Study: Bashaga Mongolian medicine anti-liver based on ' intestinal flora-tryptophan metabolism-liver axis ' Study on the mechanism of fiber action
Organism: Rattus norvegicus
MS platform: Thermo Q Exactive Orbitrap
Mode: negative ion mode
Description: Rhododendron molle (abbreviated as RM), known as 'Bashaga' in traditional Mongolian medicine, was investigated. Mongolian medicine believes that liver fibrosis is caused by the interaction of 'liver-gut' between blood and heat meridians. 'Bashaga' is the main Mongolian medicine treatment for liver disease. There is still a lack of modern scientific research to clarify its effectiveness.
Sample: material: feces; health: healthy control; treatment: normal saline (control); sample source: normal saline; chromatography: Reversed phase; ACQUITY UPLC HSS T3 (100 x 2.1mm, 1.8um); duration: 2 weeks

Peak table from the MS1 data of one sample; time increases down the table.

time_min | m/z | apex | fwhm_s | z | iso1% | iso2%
0.56 | 122.893 | 5.4e5 | 13 | - | - | -
0.70 | 122.893 | 4.9e5 | 9 | 1 | 3 | -
0.77 | 146.938 | 5.4e5 | 58 | - | - | -
0.95 | 209.948 | 8.6e6 | 6 | 1 | 12 | -
0.95 | 134.894 | 5.1e5 | 58 | - | - | -
0.99 | 275.906 | 7.2e5 | 13 | - | - | -
0.99 | 389.887 | 4.7e5 | 8 | - | - | -
1.02 | 272.959 | 7.4e7 | 10 | 1 | 28 | 28
1.02 | 289.949 | 3.5e7 | 10 | 1 | 26 | 27
1.02 | 386.939 | 2.2e7 | 8 | 1 | 41 | 41
1.02 | 158.978 | 2.0e7 | 15 | 1 | 2 | 14
1.02 | 402.917 | 1.1e7 | 8 | 1 | 27 | 25
1.02 | 288.936 | 1.1e7 | 10 | 1 | 12 | 13
1.02 | 306.939 | 9.9e6 | 8 | 1 | 27 | 26
1.02 | 244.964 | 8.5e6 | 10 | 1 | 25 | 30
1.02 | 500.920 | 5.2e6 | 8 | - | - | -
1.02 | 175.968 | 5.1e6 | 10 | 1 | 11 | 13
1.02 | 516.897 | 4.8e6 | 8 | - | - | -
1.02 | 472.925 | 4.8e6 | 8 | 1 | 49 | 56
1.02 | 261.954 | 4.3e6 | 10 | 1 | 27 | 27
1.02 | 174.955 | 4.1e6 | 15 | 1 | 2 | -
1.02 | 130.982 | 3.9e6 | 13 | 1 | 2 | 14
1.02 | 192.958 | 3.4e6 | 8 | 1 | 9 | 14
1.02 | 502.918 | 3.2e6 | 8 | - | - | -
1.02 | 501.921 | 2.9e6 | 8 | - | - | -
1.02 | 403.929 | 2.6e6 | 8 | 1 | 32 | 34
1.02 | 262.930 | 2.5e6 | 8 | 1 | 24 | 56
1.02 | 358.944 | 2.3e6 | 8 | - | - | -
1.02 | 159.978 | 2.2e6 | 15 | 1 | 11 | 3
1.02 | 426.919 | 2.1e6 | 8 | - | - | -
1.02 | 305.927 | 1.9e6 | 10 | 1 | 15 | 8
1.02 | 114.988 | 1.5e6 | 13 | 1 | 16 | 17
1.02 | 276.954 | 1.3e6 | 10 | - | - | -
1.02 | 418.894 | 1.3e6 | 8 | 1 | 15 | 19
1.02 | 419.907 | 1.3e6 | 8 | 1 | 24 | 31
1.02 | 278.944 | 1.3e6 | 8 | 1 | 23 | 29
1.02 | 532.874 | 1.1e6 | 8 | - | - | -
1.02 | 390.933 | 1.0e6 | 8 | - | - | -
1.02 | 146.960 | 8.1e5 | 13 | - | - | -
1.02 | 279.920 | 6.7e5 | 8 | - | - | -
1.02 | 132.922 | 6.6e5 | 13 | - | - | -
1.02 | 293.944 | 6.1e5 | 8 | - | - | -
1.02 | 281.917 | 5.8e5 | 8 | - | - | -
1.02 | 131.983 | 4.9e5 | 13 | - | - | -
1.06 | 115.919 | 2.1e6 | 15 | - | - | -
1.09 | 470.903 | 5.9e5 | 6 | - | - | -
1.13 | 226.966 | 7.6e6 | 6 | 1 | 10 | 12
1.13 | 242.940 | 5.4e6 | 6 | - | - | -
1.13 | 326.901 | 4.3e6 | 6 | - | - | -
1.13 | 394.889 | 4.1e6 | 6 | - | - | -
1.13 | 310.927 | 4.0e6 | 6 | - | - | -
1.13 | 294.953 | 1.7e6 | 6 | - | - | -
1.13 | 244.937 | 1.2e6 | 6 | - | - | -
1.13 | 412.861 | 1.0e6 | 8 | 1 | 15 | 14
1.13 | 508.869 | 9.8e5 | 8 | - | - | -
1.13 | 235.926 | 6.4e5 | 11 | - | - | -
1.16 | 112.984 | 3.4e6 | 9 | - | - | -
1.16 | 128.958 | 3.2e6 | 9 | - | - | -
1.16 | 264.934 | 1.0e6 | 9 | - | - | -
1.24 | 104.034 | 4.8e5 | 8 | - | - | -
1.27 | 214.048 | 2.3e6 | 10 | - | - | -
1.27 | 108.901 | 1.4e6 | 6 | - | - | -
1.27 | 132.029 | 1.0e6 | 8 | - | - | -
1.27 | 110.898 | 9.4e5 | 6 | - | - | -
1.27 | 343.891 | 8.1e5 | 8 | - | - | -
1.27 | 260.035 | 7.4e5 | 10 | - | - | -
1.27 | 219.845 | 5.4e5 | 6 | - | - | -
1.30 | 215.032 | 3.4e7 | 10 | 1 | 7 | 34
1.30 | 146.045 | 1.3e7 | 10 | 1 | 6 | -
1.30 | 160.841 | 6.0e6 | 12 | - | - | -
1.30 | 162.838 | 5.6e6 | 12 | - | - | -
1.30 | 134.894 | 3.8e6 | 12 | - | - | -
1.30 | 226.039 | 2.7e6 | 10 | 1 | 6 | -
1.30 | 424.032 | 1.6e6 | 8 | - | - | -
1.30 | 128.034 | 1.5e6 | 8 | - | - | -
1.30 | 275.054 | 5.4e5 | 8 | - | - | -
1.34 | 131.081 | 4.0e6 | 8 | - | - | -
1.34 | 193.035 | 3.2e6 | 10 | 1 | 7 | -
1.34 | 174.088 | 3.1e6 | 10 | 1 | 6 | -
1.34 | 278.981 | 2.9e6 | 8 | - | - | -
1.34 | 225.061 | 6.4e5 | 12 | 1 | 16 | -
1.34 | 394.021 | 6.3e5 | 6 | - | - | -
1.34 | 235.942 | 4.6e5 | 10 | - | - | -
1.37 | 256.059 | 1.0e7 | 6 | 1 | 8 | 32
1.37 | 347.075 | 5.0e6 | 6 | 1 | 10 | 30
1.37 | 245.043 | 3.5e6 | 10 | 1 | 8 | -
1.37 | 195.050 | 1.6e6 | 12 | - | - | -
1.37 | 225.007 | 1.4e6 | 12 | 1 | 6 | -
1.37 | 267.944 | 1.3e6 | 12 | - | - | -
1.37 | 213.007 | 1.2e6 | 10 | - | - | -
1.37 | 324.094 | 1.1e6 | 10 | - | - | -
1.37 | 243.018 | 1.0e6 | 10 | - | - | -
1.37 | 182.996 | 9.9e5 | 8 | - | - | -
1.37 | 211.001 | 9.3e5 | 8 | - | - | -
1.37 | 152.995 | 6.8e5 | 8 | - | - | -
1.37 | 315.014 | 6.1e5 | 8 | - | - | -
1.37 | 241.002 | 5.6e5 | 17 | - | - | -
1.37 | 259.013 | 5.6e5 | 8 | - | - | -
1.37 | 248.971 | 4.6e5 | 8 | - | - | -
1.41 | 116.927 | 8.5e6 | 78 | - | - | -
